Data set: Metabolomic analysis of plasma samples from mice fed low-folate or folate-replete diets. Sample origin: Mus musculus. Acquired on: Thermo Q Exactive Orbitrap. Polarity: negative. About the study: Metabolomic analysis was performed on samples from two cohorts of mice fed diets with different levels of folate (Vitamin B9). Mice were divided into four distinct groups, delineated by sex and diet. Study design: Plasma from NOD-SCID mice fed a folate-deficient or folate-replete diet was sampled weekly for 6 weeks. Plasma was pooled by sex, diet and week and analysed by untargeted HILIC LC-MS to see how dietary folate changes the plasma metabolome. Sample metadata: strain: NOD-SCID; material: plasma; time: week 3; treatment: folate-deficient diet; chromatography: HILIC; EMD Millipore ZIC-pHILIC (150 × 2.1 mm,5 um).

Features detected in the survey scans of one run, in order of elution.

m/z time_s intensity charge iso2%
91.639 1076 1.2e5 - -
696.775 1076 1.0e5 - -
161.952 1076 9.0e4 - -
85.752 1076 8.2e4 - -
99.006 1076 7.7e4 - -
72.535 1076 5.4e4 - -
897.710 1077 5.0e5 - -
970.690 1077 4.2e5 - -
134.973 1077 4.0e5 - -
143.108 1077 3.9e5 - -
295.406 1077 3.8e5 - -
666.283 1077 3.5e5 - -
772.250 1077 3.3e5 - -
256.927 1077 3.1e5 - -
115.077 1077 2.7e5 - -
122.963 1077 2.5e5 - -
983.677 1077 1.9e5 - -
315.403 1077 1.7e5 - -
228.842 1077 1.7e5 - -
246.898 1077 1.5e5 - -
122.931 1077 1.3e5 - -
420.865 1077 1.1e5 - -
188.956 1077 1.1e5 - -
76.200 1077 7.7e4 - -
400.842 1078 3.3e5 - -
633.298 1078 3.1e5 - -
100.987 1078 1.7e5 - -
185.977 1078 1.6e5 - -
932.698 1078 1.4e5 - -
188.871 1078 1.1e5 - -
102.990 1078 8.8e4 - -
150.963 1078 7.0e4 - -
442.866 1079 5.0e5 - -
270.929 1079 3.3e5 - -
188.931 1079 3.2e5 - -
268.919 1079 2.6e5 - -
683.444 1079 2.0e5 - -
266.930 1079 1.4e5 - -
183.984 1079 1.0e5 - -
306.922 1079 9.6e4 - -
